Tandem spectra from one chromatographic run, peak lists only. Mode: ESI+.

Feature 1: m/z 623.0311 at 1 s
125.989 (0.04)
269.937 (0.04)
287.944 (0.05)
289.942 (0.08)
290.927 (0.04)
291.942 (0.05)
309.951 (0.04)
329.957 (0.05)
331.953 (0.14)
333.947 (0.05)
351.958 (0.08)
352.946 (0.05)
353.954 (0.05)
373.964 (0.06)
393.972 (0.24)
395.968 (0.04)
413.977 (0.18)
415.969 (0.17)
455.989 (0.22)
457.982 (0.08)
475.994 (0.29)
477.989 (0.45)
478.992 (0.05)
540.006 (1.00)
541.011 (0.16)
558.017 (0.36)
559.023 (0.05)
623.033 (0.93)

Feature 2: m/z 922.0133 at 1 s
301.076 (0.02)
301.140 (0.13)
302.144 (0.03)
545.986 (0.01)
565.952 (0.01)
621.999 (0.01)
622.039 (0.02)
644.012 (0.01)
677.959 (0.02)
687.873 (0.01)
789.965 (0.03)
883.777 (0.01)
922.011 (1.00)

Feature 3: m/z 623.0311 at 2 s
125.992 (0.04)
269.935 (0.05)
287.949 (0.04)
289.946 (0.06)
290.925 (0.04)
291.937 (0.04)
329.959 (0.04)
331.955 (0.15)
333.951 (0.04)
349.968 (0.04)
351.958 (0.10)
352.946 (0.03)
353.958 (0.06)
373.962 (0.04)
393.970 (0.26)
395.966 (0.04)
413.977 (0.16)
415.971 (0.13)
455.988 (0.22)
457.982 (0.06)
475.995 (0.24)
477.990 (0.36)
478.985 (0.06)
494.003 (0.04)
540.007 (1.00)
541.008 (0.11)
558.018 (0.34)
623.033 (0.92)

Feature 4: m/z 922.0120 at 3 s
279.143 (0.01)
301.099 (0.03)
301.140 (0.11)
302.110 (0.01)
302.142 (0.02)
381.256 (0.01)
476.679 (0.01)
528.955 (0.01)
644.004 (0.03)
677.876 (0.01)
677.920 (0.01)
677.986 (0.03)
789.907 (0.01)
790.002 (0.04)
847.740 (0.01)
922.013 (1.00)

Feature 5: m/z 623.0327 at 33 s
125.993 (0.04)
245.937 (0.04)
247.931 (0.04)
269.942 (0.06)
274.933 (0.04)
287.949 (0.06)
289.943 (0.07)
291.942 (0.05)
329.959 (0.05)
331.953 (0.14)
351.962 (0.10)
353.958 (0.06)
371.970 (0.04)
373.966 (0.05)
393.970 (0.26)
395.967 (0.05)
413.977 (0.16)
415.970 (0.19)
455.988 (0.18)
457.987 (0.07)
475.994 (0.22)
477.990 (0.40)
478.971 (0.06)
539.881 (0.05)
540.006 (1.00)
541.005 (0.10)
558.016 (0.35)
623.034 (0.90)

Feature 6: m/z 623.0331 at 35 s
125.992 (0.04)
204.974 (0.04)
247.931 (0.05)
269.935 (0.05)
287.952 (0.05)
289.948 (0.09)
290.925 (0.05)
311.945 (0.05)
329.956 (0.05)
331.953 (0.14)
351.963 (0.09)
352.946 (0.05)
353.961 (0.07)
373.964 (0.06)
391.972 (0.04)
393.971 (0.24)
395.964 (0.06)
413.971 (0.15)
415.975 (0.20)
455.988 (0.24)
457.977 (0.06)
475.993 (0.26)
477.990 (0.41)
478.972 (0.05)
540.006 (1.00)
541.007 (0.14)
558.018 (0.32)
623.031 (0.85)

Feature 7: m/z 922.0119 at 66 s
280.093 (0.01)
301.141 (0.11)
302.140 (0.04)
302.972 (0.01)
321.934 (0.01)
434.968 (0.01)
453.961 (0.01)
519.892 (0.01)
621.935 (0.01)
644.021 (0.01)
677.978 (0.02)
789.907 (0.01)
789.982 (0.03)
882.923 (0.01)
887.226 (0.01)
922.010 (1.00)

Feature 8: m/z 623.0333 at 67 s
125.991 (0.04)
287.947 (0.06)
289.942 (0.07)
290.926 (0.04)
291.937 (0.05)
292.923 (0.04)
329.960 (0.05)
331.952 (0.11)
333.947 (0.06)
351.959 (0.09)
353.954 (0.05)
373.964 (0.06)
393.969 (0.20)
395.969 (0.04)
413.978 (0.17)
415.974 (0.15)
455.987 (0.22)
457.989 (0.07)
475.993 (0.24)
477.989 (0.38)
478.991 (0.04)
540.007 (1.00)
541.011 (0.15)
558.021 (0.34)
559.020 (0.06)
602.020 (0.04)
623.033 (0.96)

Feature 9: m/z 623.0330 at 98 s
125.992 (0.04)
204.973 (0.04)
269.936 (0.04)
287.948 (0.04)
289.941 (0.08)
290.926 (0.05)
291.939 (0.05)
292.925 (0.05)
311.948 (0.04)
329.958 (0.04)
331.958 (0.13)
351.958 (0.10)
373.959 (0.05)
391.981 (0.04)
393.972 (0.23)
395.968 (0.06)
413.977 (0.17)
415.974 (0.16)
455.988 (0.23)
457.988 (0.07)
475.995 (0.27)
477.989 (0.38)
478.988 (0.06)
540.005 (1.00)
541.009 (0.13)
558.017 (0.35)
559.013 (0.04)
623.030 (0.96)

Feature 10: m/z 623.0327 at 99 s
125.992 (0.04)
247.932 (0.03)
287.947 (0.05)
289.943 (0.07)
291.938 (0.04)
309.949 (0.03)
311.947 (0.04)
329.958 (0.04)
331.955 (0.11)
333.946 (0.04)
351.959 (0.09)
353.955 (0.05)
373.961 (0.04)
393.969 (0.23)
395.964 (0.05)
413.977 (0.15)
414.962 (0.04)
415.970 (0.13)
455.989 (0.18)
457.981 (0.07)
475.993 (0.23)
477.990 (0.39)
478.988 (0.05)
540.006 (1.00)
541.010 (0.11)
558.018 (0.33)
559.026 (0.03)
623.029 (0.89)

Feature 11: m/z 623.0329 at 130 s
125.992 (0.04)
245.939 (0.04)
269.934 (0.05)
287.944 (0.05)
289.943 (0.08)
291.942 (0.05)
329.957 (0.04)
331.954 (0.15)
349.963 (0.04)
351.961 (0.08)
352.944 (0.04)
373.960 (0.04)
393.970 (0.21)
395.959 (0.04)
413.977 (0.16)
415.971 (0.13)
455.990 (0.21)
457.983 (0.07)
475.997 (0.26)
476.995 (0.03)
477.992 (0.39)
478.974 (0.04)
539.888 (0.04)
540.007 (1.00)
541.009 (0.11)
558.015 (0.28)
559.012 (0.04)
623.032 (0.88)

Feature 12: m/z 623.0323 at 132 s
125.992 (0.04)
204.973 (0.04)
269.936 (0.05)
287.946 (0.05)
289.943 (0.08)
291.939 (0.05)
309.958 (0.04)
329.955 (0.04)
331.954 (0.13)
333.951 (0.04)
351.953 (0.09)
352.950 (0.04)
353.955 (0.05)
373.965 (0.06)
393.970 (0.25)
411.989 (0.03)
413.979 (0.16)
415.972 (0.14)
455.989 (0.19)
457.979 (0.07)
475.994 (0.23)
477.989 (0.41)
478.990 (0.06)
540.007 (1.00)
541.006 (0.11)
558.018 (0.34)
559.021 (0.05)
623.032 (1.00)

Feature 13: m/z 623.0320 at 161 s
245.937 (0.04)
287.943 (0.06)
289.942 (0.10)
290.929 (0.05)
291.938 (0.05)
309.952 (0.05)
329.955 (0.05)
331.955 (0.15)
333.948 (0.06)
349.965 (0.05)
351.958 (0.09)
352.945 (0.04)
353.956 (0.06)
373.961 (0.05)
393.970 (0.28)
395.964 (0.05)
413.978 (0.17)
415.974 (0.14)
455.987 (0.21)
457.985 (0.05)
475.995 (0.23)
477.990 (0.38)
478.989 (0.07)
494.006 (0.04)
540.006 (1.00)
541.007 (0.11)
558.017 (0.35)
623.031 (0.85)

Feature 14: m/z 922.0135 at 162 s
187.105 (0.01)
226.025 (0.01)
300.977 (0.02)
301.077 (0.23)
301.143 (0.07)
302.082 (0.03)
302.139 (0.01)
303.024 (0.01)
310.198 (0.01)
313.040 (0.01)
342.115 (0.01)
545.979 (0.01)
677.948 (0.02)
678.143 (0.01)
769.291 (0.01)
790.000 (0.02)
922.015 (1.00)

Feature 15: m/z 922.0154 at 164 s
301.074 (0.13)
301.147 (0.07)
302.074 (0.03)
302.117 (0.02)
302.141 (0.02)
303.039 (0.01)
304.125 (0.01)
317.129 (0.01)
328.076 (0.01)
370.955 (0.01)
453.943 (0.01)
729.948 (0.01)
786.547 (0.01)
789.867 (0.02)
789.937 (0.02)
789.987 (0.02)
922.015 (1.00)

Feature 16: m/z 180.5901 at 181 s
97.072 (0.15)
105.042 (0.13)
113.965 (0.16)
122.089 (0.16)
135.044 (0.18)
135.081 (0.13)
136.083 (0.16)
137.110 (0.12)
148.054 (0.27)
148.977 (0.16)
149.025 (0.30)
163.038 (1.00)
163.068 (0.34)
164.044 (0.27)
175.037 (0.20)
179.066 (0.17)

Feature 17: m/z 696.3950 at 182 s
141.105 (0.06)
159.072 (0.05)
169.095 (0.11)
183.147 (0.15)
184.131 (0.06)
187.106 (0.59)
188.111 (0.09)
203.096 (0.05)
211.144 (0.12)
212.137 (0.07)
282.181 (0.11)
284.124 (0.96)
285.125 (0.21)
300.188 (0.07)
301.154 (0.05)
351.199 (0.06)
360.171 (0.05)
369.210 (0.29)
370.211 (0.07)
397.209 (1.00)
398.212 (0.30)
482.287 (0.33)
483.289 (0.12)
510.292 (0.30)
511.279 (0.07)
511.303 (0.06)
583.309 (0.10)
696.387 (0.24)

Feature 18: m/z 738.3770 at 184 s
102.047 (0.06)
115.077 (0.07)
120.065 (0.07)
122.059 (0.06)
182.069 (0.09)
187.091 (0.09)
201.137 (0.07)
203.065 (0.06)
215.139 (1.00)
216.144 (0.20)
217.139 (0.09)
227.144 (0.06)
239.102 (0.13)
286.189 (0.06)
314.149 (0.07)
349.146 (0.06)
355.070 (0.08)
359.022 (0.06)
376.164 (0.07)
383.233 (0.15)
384.223 (0.09)
454.252 (0.09)
504.209 (0.07)
644.018 (0.19)
686.127 (0.08)
686.349 (0.06)
735.298 (0.07)
736.364 (0.06)

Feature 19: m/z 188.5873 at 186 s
98.983 (0.20)
103.048 (0.27)
117.058 (0.21)
133.016 (0.33)
135.006 (0.21)
159.047 (0.29)
167.058 (0.42)
169.017 (0.29)
169.039 (1.00)
172.957 (0.28)
173.037 (0.21)
173.082 (0.74)
174.036 (0.27)

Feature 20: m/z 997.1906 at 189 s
315.172 (0.11)
316.169 (0.03)
330.116 (0.02)
330.157 (0.04)
332.176 (0.03)
358.159 (0.02)
359.156 (0.07)
360.176 (0.02)
376.165 (1.00)
377.113 (0.04)
377.170 (0.24)
378.160 (0.03)

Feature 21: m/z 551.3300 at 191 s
158.087 (0.06)
183.111 (0.05)
187.106 (0.05)
197.133 (0.05)
209.131 (0.09)
225.122 (0.05)
227.143 (0.20)
228.149 (0.05)
229.159 (0.09)
241.158 (0.07)
253.154 (0.05)
291.211 (0.05)
317.228 (0.19)
318.228 (0.06)
335.235 (1.00)
336.203 (0.06)
336.239 (0.24)
353.247 (0.40)
354.216 (0.07)
354.250 (0.12)
371.260 (0.08)
410.260 (0.28)
411.263 (0.10)
428.275 (0.32)
429.284 (0.10)
446.285 (0.11)
533.304 (0.06)
551.329 (0.14)

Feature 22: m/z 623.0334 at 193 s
204.974 (0.05)
269.937 (0.04)
274.929 (0.05)
287.953 (0.05)
289.943 (0.07)
290.927 (0.04)
291.939 (0.06)
309.953 (0.04)
331.953 (0.13)
333.950 (0.05)
351.960 (0.10)
353.955 (0.05)
373.966 (0.04)
391.982 (0.04)
393.971 (0.26)
395.965 (0.04)
413.979 (0.18)
415.973 (0.14)
455.988 (0.21)
457.974 (0.06)
475.994 (0.28)
476.996 (0.04)
477.989 (0.39)
478.987 (0.05)
540.006 (1.00)
541.008 (0.11)
558.015 (0.31)
623.033 (0.84)

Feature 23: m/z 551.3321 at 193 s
112.089 (0.08)
184.098 (0.10)
208.091 (0.09)
209.137 (0.08)
215.135 (0.08)
225.129 (0.08)
227.140 (0.16)
235.152 (0.08)
241.127 (0.08)
253.151 (0.11)
304.163 (0.08)
317.187 (0.10)
317.226 (0.34)
318.236 (0.09)
335.128 (0.08)
335.235 (1.00)
336.213 (0.13)
336.246 (0.25)
353.248 (0.32)
410.223 (0.13)
410.263 (0.25)
411.245 (0.08)
411.283 (0.10)
428.278 (0.30)
429.286 (0.12)
446.287 (0.12)
533.310 (0.09)
549.307 (0.10)

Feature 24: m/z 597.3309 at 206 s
175.121 (0.07)
183.110 (0.10)
195.104 (0.11)
209.079 (0.07)
215.137 (0.08)
217.144 (0.07)
223.100 (0.09)
241.111 (0.09)
308.189 (0.07)
336.181 (0.07)
454.237 (0.08)
454.311 (0.44)
455.279 (0.09)
455.313 (0.13)
472.316 (1.00)
473.260 (0.11)
473.320 (0.33)
527.334 (0.13)
563.286 (0.07)
577.316 (0.11)
578.276 (0.08)
579.314 (0.23)
580.318 (0.08)
581.333 (0.09)
595.277 (0.08)
595.340 (0.11)
595.433 (0.08)
597.328 (0.71)

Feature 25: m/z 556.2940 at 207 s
114.059 (0.07)
128.071 (0.08)
156.065 (0.57)
157.065 (0.06)
158.087 (0.07)
168.103 (0.03)
184.097 (0.04)
228.086 (0.03)
255.183 (0.03)
255.212 (0.15)
273.221 (0.03)
353.182 (0.04)
435.266 (0.04)
440.182 (0.03)
440.313 (0.76)
441.254 (0.04)
441.314 (0.22)
442.328 (0.05)
458.198 (0.03)
458.324 (1.00)
459.328 (0.30)
460.335 (0.07)
476.332 (0.27)
477.335 (0.08)
538.279 (0.25)
539.286 (0.12)
540.290 (0.05)
556.292 (0.94)

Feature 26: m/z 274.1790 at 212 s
102.060 (0.47)
131.059 (0.48)
131.086 (0.76)
150.122 (0.46)
159.066 (0.77)
160.103 (0.48)
163.115 (0.45)
169.096 (0.63)
171.113 (0.48)
185.136 (0.99)
192.008 (0.50)
195.113 (0.49)
196.148 (0.45)
209.132 (0.45)
210.141 (0.63)
211.148 (0.53)
213.132 (0.59)
214.140 (0.52)
223.144 (0.95)
224.149 (0.44)
225.132 (0.69)
229.147 (0.45)
237.101 (0.45)
237.152 (0.45)
238.110 (0.46)
239.134 (0.49)
264.182 (1.00)
274.178 (0.60)

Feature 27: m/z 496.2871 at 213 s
158.080 (0.37)
169.098 (0.18)
197.127 (0.18)
209.132 (0.24)
211.148 (0.19)
213.132 (0.35)
215.140 (0.21)
225.130 (0.15)
231.143 (0.25)
239.147 (0.23)
249.163 (0.17)
265.157 (0.14)
303.214 (0.30)
313.186 (0.18)
321.220 (0.84)
322.229 (0.18)
331.204 (0.30)
332.207 (0.15)
349.217 (1.00)
350.213 (0.23)
351.227 (0.17)
367.221 (0.53)
368.231 (0.17)
385.237 (0.22)
396.246 (0.19)
424.252 (0.39)
442.254 (0.30)
460.269 (0.31)

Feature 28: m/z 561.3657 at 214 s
135.073 (0.02)
136.082 (0.02)
159.123 (0.02)
175.114 (0.03)
187.117 (0.02)
197.131 (0.02)
215.143 (0.04)
253.163 (0.02)
279.160 (0.02)
333.227 (0.02)
363.234 (0.02)
366.205 (0.02)
377.240 (0.03)
395.256 (0.02)
404.209 (0.02)
445.300 (0.02)
470.281 (0.02)
526.293 (0.02)
527.242 (0.02)
529.335 (0.19)
530.342 (0.08)
531.307 (0.02)
543.338 (0.02)
545.327 (0.02)
558.241 (0.02)
558.328 (0.02)
559.328 (0.05)
561.363 (1.00)

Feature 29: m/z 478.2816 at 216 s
147.115 (0.17)
155.087 (0.18)
158.082 (0.17)
183.117 (0.22)
197.135 (0.35)
199.143 (0.27)
209.134 (0.40)
223.147 (0.30)
227.141 (0.36)
235.142 (0.24)
241.136 (0.21)
249.164 (0.40)
261.160 (0.24)
277.161 (0.17)
279.179 (0.19)
281.193 (0.17)
289.190 (0.17)
315.208 (0.56)
333.224 (1.00)
334.222 (0.32)
349.214 (0.30)
351.227 (0.59)
352.224 (0.21)
369.244 (0.24)
370.245 (0.18)
408.253 (0.21)
426.263 (0.24)
444.280 (0.43)

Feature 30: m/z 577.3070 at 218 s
159.085 (0.02)
174.103 (0.03)
176.115 (0.05)
195.120 (0.02)
215.134 (0.04)
229.157 (0.03)
241.158 (0.02)
416.271 (0.06)
417.276 (0.03)
433.281 (0.05)
434.279 (0.61)
435.280 (0.14)
436.288 (0.05)
452.290 (1.00)
453.098 (0.02)
453.209 (0.04)
453.287 (0.26)
454.280 (0.05)
539.332 (0.03)
540.331 (0.02)
541.272 (0.04)
559.295 (0.23)
560.276 (0.07)
561.304 (0.04)
574.349 (0.02)
575.285 (0.04)
575.332 (0.05)
577.303 (0.27)

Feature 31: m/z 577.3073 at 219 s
120.082 (0.09)
156.068 (0.08)
175.118 (0.08)
192.103 (0.08)
301.136 (0.09)
416.261 (0.12)
418.292 (0.09)
434.277 (0.79)
435.280 (0.17)
440.330 (0.08)
452.231 (0.17)
452.290 (1.00)
453.293 (0.43)
462.301 (0.08)
496.338 (0.07)
534.234 (0.09)
538.315 (0.08)
539.321 (0.12)
540.316 (0.10)
543.311 (0.12)
543.358 (0.17)
557.335 (0.12)
559.301 (0.23)
560.271 (0.25)
560.364 (0.09)
561.300 (0.12)
575.340 (0.26)
577.309 (0.39)

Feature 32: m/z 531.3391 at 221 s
152.086 (0.48)
158.069 (0.57)
158.087 (0.59)
209.135 (0.78)
223.143 (0.49)
225.130 (0.56)
253.155 (0.54)
273.143 (0.61)
309.183 (0.46)
317.204 (0.54)
333.218 (0.73)
335.215 (0.63)
335.246 (0.60)
337.258 (0.71)
351.227 (0.89)
353.242 (0.48)
361.190 (0.65)
364.245 (0.55)
428.279 (0.79)
431.330 (0.50)
494.247 (0.53)
498.301 (0.53)
511.296 (0.58)
513.344 (0.47)
517.331 (0.50)
529.257 (0.67)
529.296 (0.63)
529.336 (1.00)

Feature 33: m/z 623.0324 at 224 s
125.993 (0.04)
269.942 (0.04)
287.946 (0.04)
289.942 (0.05)
290.930 (0.05)
291.940 (0.04)
329.956 (0.04)
331.952 (0.14)
351.961 (0.12)
353.953 (0.06)
373.961 (0.04)
393.970 (0.21)
411.978 (0.04)
413.922 (0.04)
413.983 (0.15)
415.972 (0.14)
416.948 (0.04)
455.989 (0.21)
457.984 (0.07)
475.993 (0.25)
477.992 (0.38)
478.979 (0.06)
540.006 (0.98)
541.012 (0.13)
558.019 (0.35)
623.033 (1.00)

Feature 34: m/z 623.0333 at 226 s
125.992 (0.04)
245.934 (0.04)
269.935 (0.04)
287.946 (0.05)
289.943 (0.08)
290.926 (0.06)
311.948 (0.04)
329.961 (0.04)
331.953 (0.12)
333.954 (0.05)
351.956 (0.08)
352.946 (0.05)
353.956 (0.07)
373.962 (0.05)
393.969 (0.23)
413.974 (0.15)
415.970 (0.13)
416.962 (0.04)
455.986 (0.19)
457.980 (0.07)
475.995 (0.25)
477.988 (0.40)
478.994 (0.05)
540.006 (1.00)
541.001 (0.14)
558.016 (0.34)
559.022 (0.04)
623.031 (1.00)

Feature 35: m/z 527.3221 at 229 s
138.068 (0.04)
158.081 (0.05)
174.100 (0.06)
176.120 (0.13)
192.115 (0.04)
199.149 (0.13)
217.160 (0.06)
223.149 (0.05)
241.150 (0.07)
337.255 (0.05)
392.273 (0.06)
412.280 (0.04)
416.264 (0.20)
417.256 (0.05)
434.192 (0.04)
434.278 (0.53)
435.241 (0.05)
435.281 (0.18)
436.283 (0.06)
452.281 (0.04)
491.290 (0.07)
492.306 (0.05)
493.251 (0.04)
493.315 (0.09)
509.312 (1.00)
510.315 (0.47)
511.326 (0.25)
527.321 (0.77)

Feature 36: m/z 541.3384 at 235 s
148.001 (0.15)
183.118 (0.05)
209.130 (0.05)
217.144 (0.04)
227.129 (0.04)
237.110 (0.06)
243.175 (0.05)
293.192 (0.04)
329.217 (0.05)
333.215 (0.04)
348.204 (0.04)
359.230 (0.04)
431.237 (0.04)
440.294 (0.04)
448.251 (0.04)
448.306 (0.06)
467.286 (0.04)
484.254 (0.06)
503.267 (0.05)
520.259 (0.04)
523.335 (0.14)
524.320 (0.07)
525.306 (0.04)
525.337 (0.04)
539.256 (0.04)
539.300 (0.07)
539.340 (0.05)
541.342 (1.00)

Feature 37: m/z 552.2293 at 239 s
148.001 (0.02)
159.116 (0.01)
184.072 (0.01)
197.133 (0.02)
199.142 (0.01)
211.159 (0.01)
227.143 (0.02)
307.226 (0.01)
335.234 (0.05)
336.242 (0.02)
353.240 (0.01)
375.228 (0.01)
410.256 (0.01)
411.256 (0.03)
412.272 (0.01)
427.223 (0.01)
428.282 (0.01)
460.253 (0.02)
461.254 (0.01)
478.253 (0.02)
516.192 (0.02)
534.225 (0.09)
535.225 (0.02)
536.226 (0.02)
536.284 (0.01)
549.360 (0.02)
550.345 (0.02)
552.230 (1.00)

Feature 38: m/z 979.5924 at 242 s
335.237 (0.33)
337.254 (0.12)
351.229 (0.14)
353.254 (0.13)
369.245 (0.19)
387.247 (0.12)
412.283 (0.75)
413.286 (0.17)
428.277 (0.27)
430.229 (0.12)
430.290 (0.57)
431.295 (0.13)
444.272 (0.15)
446.290 (0.31)
447.293 (0.12)
448.296 (0.14)
460.253 (0.34)
462.284 (1.00)
463.286 (0.63)
464.285 (0.16)
478.253 (0.41)
479.258 (0.16)
484.256 (0.19)
496.272 (0.56)
497.283 (0.18)
502.278 (0.22)
514.281 (0.52)
515.280 (0.21)

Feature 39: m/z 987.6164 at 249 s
335.237 (0.22)
336.240 (0.07)
353.249 (0.09)
371.254 (0.06)
410.266 (0.04)
428.280 (0.15)
429.287 (0.05)
440.278 (0.15)
441.283 (0.06)
444.275 (0.10)
446.285 (0.06)
458.287 (0.37)
459.293 (0.15)
462.281 (0.07)
464.302 (0.04)
476.300 (1.00)
477.299 (0.28)
478.297 (0.06)
494.311 (0.65)
495.313 (0.27)
496.306 (0.05)
503.309 (0.05)
504.288 (0.19)
505.291 (0.08)
516.293 (0.10)
521.324 (0.05)
522.324 (0.04)
531.376 (0.04)

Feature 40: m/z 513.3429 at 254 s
126.023 (0.42)
157.104 (0.11)
183.116 (0.10)
199.147 (0.14)
208.065 (0.29)
209.136 (0.16)
211.150 (0.11)
223.148 (0.12)
225.162 (0.14)
227.145 (0.36)
229.159 (0.10)
235.149 (0.20)
253.163 (0.19)
267.175 (0.10)
317.227 (0.24)
335.237 (0.75)
336.241 (0.25)
353.245 (0.21)
420.290 (0.09)
460.252 (0.27)
478.248 (0.14)
493.313 (0.19)
495.269 (0.10)
495.339 (0.49)
496.327 (0.18)
502.248 (0.14)
511.325 (0.58)
513.341 (1.00)

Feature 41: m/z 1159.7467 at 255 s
410.267 (0.02)
428.279 (0.06)
446.289 (0.36)
447.292 (0.11)
464.300 (1.00)
465.303 (0.29)
466.306 (0.05)
927.595 (0.78)
928.598 (0.46)
929.602 (0.15)
930.603 (0.04)

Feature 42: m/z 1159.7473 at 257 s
410.268 (0.03)
428.279 (0.06)
446.289 (0.36)
447.293 (0.11)
464.300 (1.00)
465.303 (0.29)
466.307 (0.05)
927.595 (0.70)
928.599 (0.41)
929.601 (0.14)
930.606 (0.04)

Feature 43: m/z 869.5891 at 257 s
227.143 (0.04)
253.160 (0.04)
302.178 (0.02)
317.227 (0.08)
328.189 (0.03)
335.236 (0.57)
336.240 (0.15)
352.263 (0.10)
353.249 (0.21)
354.251 (0.05)
370.272 (0.19)
371.263 (0.09)
372.264 (0.02)
388.283 (0.33)
389.286 (0.09)
406.293 (0.16)
407.298 (0.05)
410.268 (0.34)
411.272 (0.10)
428.279 (0.59)
429.283 (0.17)
430.285 (0.03)
446.289 (1.00)
447.293 (0.28)
448.293 (0.05)
464.299 (0.35)
465.303 (0.10)

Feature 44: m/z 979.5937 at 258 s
319.241 (0.02)
335.236 (0.06)
337.252 (0.15)
338.255 (0.04)
353.246 (0.02)
410.267 (0.06)
411.272 (0.02)
428.278 (0.12)
429.281 (0.03)
446.289 (0.28)
447.295 (0.07)
462.266 (1.00)
463.270 (0.31)
464.294 (0.16)
465.300 (0.04)
480.276 (0.39)
481.281 (0.11)
482.276 (0.03)
498.287 (0.21)
499.290 (0.06)
516.297 (0.07)

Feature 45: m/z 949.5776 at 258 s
335.236 (0.04)
410.264 (0.04)
428.278 (0.06)
446.290 (0.16)
447.292 (0.07)
462.264 (0.04)
464.301 (0.07)
465.303 (0.04)
486.282 (1.00)
487.284 (0.27)
488.289 (0.05)

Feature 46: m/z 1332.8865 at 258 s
335.236 (0.04)
353.245 (0.02)
388.286 (0.08)
406.242 (0.03)
406.298 (0.24)
407.288 (0.05)
410.262 (0.02)
428.271 (0.06)
429.271 (0.02)
429.297 (0.03)
446.290 (0.45)
447.290 (0.11)
448.298 (0.03)
462.255 (0.02)
464.300 (1.00)
465.193 (0.03)
465.302 (0.28)
466.310 (0.05)
480.282 (0.02)
486.288 (0.03)
516.301 (0.02)
869.586 (0.15)
870.593 (0.10)
871.585 (0.04)
927.553 (0.08)
927.597 (0.13)
928.597 (0.07)
929.602 (0.02)

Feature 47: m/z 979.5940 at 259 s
126.023 (0.02)
319.240 (0.04)
335.236 (0.09)
336.238 (0.02)
337.252 (0.17)
338.253 (0.03)
353.247 (0.03)
410.269 (0.07)
411.269 (0.03)
428.278 (0.15)
429.281 (0.05)
446.290 (0.32)
447.293 (0.09)
462.267 (1.00)
463.269 (0.26)
464.290 (0.14)
465.299 (0.04)
480.276 (0.32)
481.281 (0.10)
482.275 (0.03)
486.279 (0.10)
487.290 (0.04)
498.287 (0.16)
499.290 (0.03)
500.291 (0.02)
514.280 (0.05)
516.295 (0.09)
517.302 (0.02)

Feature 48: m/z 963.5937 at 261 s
227.141 (0.04)
302.173 (0.02)
317.224 (0.04)
328.187 (0.02)
335.236 (0.33)
336.240 (0.09)
353.247 (0.09)
354.248 (0.02)
371.256 (0.03)
410.268 (0.34)
411.271 (0.08)
412.273 (0.02)
428.277 (0.49)
429.283 (0.13)
430.282 (0.03)
446.289 (1.00)
447.294 (0.29)
448.294 (0.05)
464.296 (0.45)
465.300 (0.13)
466.304 (0.02)
486.279 (0.09)
487.286 (0.02)
500.294 (0.03)
502.248 (0.03)

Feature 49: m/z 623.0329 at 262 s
125.990 (0.04)
274.933 (0.04)
289.944 (0.05)
290.930 (0.04)
291.940 (0.04)
329.957 (0.04)
331.953 (0.12)
333.952 (0.04)
351.962 (0.07)
353.957 (0.05)
373.967 (0.05)
393.968 (0.20)
411.983 (0.03)
413.974 (0.13)
415.973 (0.14)
455.987 (0.18)
457.983 (0.05)
475.994 (0.21)
477.990 (0.35)
478.982 (0.04)
540.006 (1.00)
541.006 (0.12)
558.016 (0.30)
559.026 (0.03)
623.032 (0.92)

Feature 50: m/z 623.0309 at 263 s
125.993 (0.04)
269.941 (0.03)
287.948 (0.03)
289.943 (0.06)
290.926 (0.04)
291.939 (0.04)
311.950 (0.04)
329.959 (0.04)
331.953 (0.11)
333.948 (0.06)
349.962 (0.04)
351.957 (0.07)
373.965 (0.06)
393.968 (0.23)
395.966 (0.04)
413.976 (0.12)
415.973 (0.11)
455.986 (0.19)
457.981 (0.07)
475.992 (0.23)
477.991 (0.40)
478.984 (0.05)
540.006 (1.00)
541.006 (0.13)
558.016 (0.32)
559.029 (0.04)
623.033 (0.98)

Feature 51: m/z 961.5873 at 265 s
106.050 (0.05)
335.236 (0.32)
336.238 (0.09)
337.253 (0.26)
338.254 (0.06)
353.247 (0.09)
410.268 (0.28)
411.272 (0.10)
412.283 (0.21)
413.288 (0.06)
428.278 (0.57)
429.282 (0.15)
430.293 (0.25)
431.297 (0.06)
442.293 (1.00)
443.298 (0.31)
446.288 (1.00)
447.293 (0.31)
448.299 (0.08)
460.304 (0.66)
461.307 (0.20)
464.299 (0.43)
465.303 (0.11)
478.314 (0.37)
479.317 (0.10)
480.281 (0.08)
496.326 (0.30)
497.326 (0.08)

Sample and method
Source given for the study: animalia
Acquired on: maXis
Preparation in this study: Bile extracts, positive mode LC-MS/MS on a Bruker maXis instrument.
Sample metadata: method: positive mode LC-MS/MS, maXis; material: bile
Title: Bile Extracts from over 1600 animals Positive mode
